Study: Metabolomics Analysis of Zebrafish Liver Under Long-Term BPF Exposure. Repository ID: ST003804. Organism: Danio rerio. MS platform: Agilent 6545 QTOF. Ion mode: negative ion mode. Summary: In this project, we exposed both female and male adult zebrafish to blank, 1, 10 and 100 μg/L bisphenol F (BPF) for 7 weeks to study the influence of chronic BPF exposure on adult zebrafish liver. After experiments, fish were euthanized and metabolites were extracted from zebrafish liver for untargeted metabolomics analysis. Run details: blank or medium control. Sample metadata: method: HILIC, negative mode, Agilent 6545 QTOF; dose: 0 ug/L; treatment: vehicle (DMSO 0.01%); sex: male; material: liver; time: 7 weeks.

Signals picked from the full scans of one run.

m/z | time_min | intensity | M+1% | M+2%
339.9 | 10.59 | 2.7e2 | - | -
85.0 | 10.89 | 2.9e2 | - | -
115.1 | 11.29 | 3.7e2 | - | -
133.0 | 11.67 | 2.9e2 | - | -
560.9 | 11.83 | 2.9e2 | - | -
97.0 | 11.87 | 3.8e2 | - | -
157.0 | 11.95 | 2.9e2 | - | -
115.1 | 12.28 | 3.2e2 | - | -
115.1 | 12.46 | 3.2e2 | - | -
133.0 | 12.53 | 3.4e2 | - | -
97.0 | 12.66 | 4.0e2 | - | -
293.2 | 12.93 | 4.1e2 | - | -
133.0 | 13.21 | 2.9e2 | - | -
97.0 | 13.56 | 3.5e2 | - | -
133.0 | 13.56 | 2.8e2 | - | -
133.0 | 13.87 | 2.9e2 | - | -
97.0 | 14.45 | 2.7e2 | - | -
337.9 | 15.35 | 3.0e2 | - | -
445.0 | 16.08 | 2.6e2 | - | -
183.0 | 16.15 | 3.1e2 | - | -
415.0 | 16.18 | 2.9e2 | - | -
246.0 | 16.25 | 2.8e2 | - | -
183.0 | 16.28 | 2.9e2 | - | -
265.0 | 16.31 | 3.1e2 | - | -
85.0 | 16.40 | 3.4e2 | - | -
491.0 | 16.63 | 2.9e2 | - | -
196.0 | 16.71 | 3.0e2 | - | -
246.0 | 16.73 | 3.1e2 | - | -
103.0 | 16.86 | 2.9e2 | - | -
183.0 | 16.93 | 3.1e2 | - | -
445.0 | 17.01 | 3.8e2 | - | -
265.0 | 17.01 | 2.6e2 | - | -
281.0 | 17.08 | 3.8e2 | - | -
85.0 | 17.18 | 3.3e2 | - | -
196.0 | 17.30 | 3.5e2 | - | -
491.0 | 17.40 | 3.0e2 | - | -
265.0 | 17.41 | 2.9e2 | - | -
103.0 | 17.45 | 3.7e2 | - | -
281.0 | 17.60 | 2.8e2 | - | -
281.0 | 17.76 | 3.3e2 | - | -
415.0 | 17.76 | 3.0e2 | - | -
325.0 | 17.85 | 3.0e2 | - | -
491.0 | 17.90 | 2.8e2 | - | -
103.0 | 17.98 | 4.0e2 | - | -
196.0 | 18.03 | 3.8e2 | - | -
491.0 | 18.06 | 2.9e2 | - | -
246.0 | 18.06 | 2.6e2 | - | -
265.0 | 18.21 | 2.7e2 | - | -
325.0 | 18.21 | 2.6e2 | - | -
103.0 | 18.26 | 3.2e2 | - | -
85.0 | 18.38 | 3.3e2 | - | -
491.0 | 18.53 | 2.6e2 | - | -
325.0 | 18.65 | 2.7e2 | - | -
196.0 | 18.73 | 2.9e2 | - | -
95.0 | 18.78 | 2.9e2 | - | -
103.0 | 18.85 | 3.1e2 | - | -
325.0 | 18.85 | 2.9e2 | - | -
491.0 | 18.90 | 3.1e2 | - | -
95.0 | 19.12 | 3.4e2 | - | -
85.0 | 19.12 | 3.3e2 | - | -
196.0 | 19.12 | 3.2e2 | - | -
103.0 | 19.33 | 4.1e2 | - | -
196.0 | 19.42 | 2.8e2 | - | -
491.0 | 19.45 | 2.8e2 | - | -
85.0 | 19.52 | 2.8e2 | - | -
95.0 | 19.57 | 2.8e2 | - | -
281.0 | 19.72 | 3.2e2 | - | -
103.0 | 19.75 | 3.5e2 | - | -
85.0 | 19.78 | 2.8e2 | - | -
265.0 | 19.82 | 2.8e2 | - | -
491.0 | 19.88 | 3.0e2 | - | -
196.0 | 20.05 | 3.1e2 | - | -
967.0 | 20.17 | 3.5e2 | - | -
246.0 | 20.18 | 3.5e2 | - | -
196.0 | 20.30 | 3.3e2 | - | -
103.0 | 20.45 | 3.4e2 | - | -
85.0 | 20.47 | 3.1e2 | - | -
325.0 | 20.50 | 2.7e2 | - | -
491.0 | 20.62 | 2.8e2 | - | -
196.0 | 20.72 | 3.3e2 | - | -
85.0 | 20.72 | 2.3e2 | - | -
491.0 | 20.85 | 2.5e2 | - | -
103.0 | 20.92 | 3.9e2 | - | -
91.0 | 20.93 | 2.7e2 | - | -
491.0 | 21.27 | 2.5e2 | - | -
196.0 | 21.38 | 2.9e2 | - | -
281.0 | 21.45 | 3.4e2 | - | -
265.0 | 21.65 | 2.6e2 | - | -
85.0 | 21.77 | 3.7e2 | - | -
281.0 | 21.89 | 3.3e2 | - | -
95.0 | 21.90 | 3.2e2 | - | -
103.0 | 21.99 | 3.7e2 | - | -
85.0 | 22.07 | 2.6e2 | - | -
196.0 | 22.17 | 3.4e2 | - | -
325.0 | 22.25 | 3.1e2 | - | -
129.0 | 22.25 | 2.2e2 | - | -
85.0 | 22.35 | 3.2e2 | - | -
95.0 | 22.44 | 3.6e2 | - | -
325.0 | 22.47 | 2.9e2 | - | -
196.0 | 22.54 | 3.0e2 | - | -
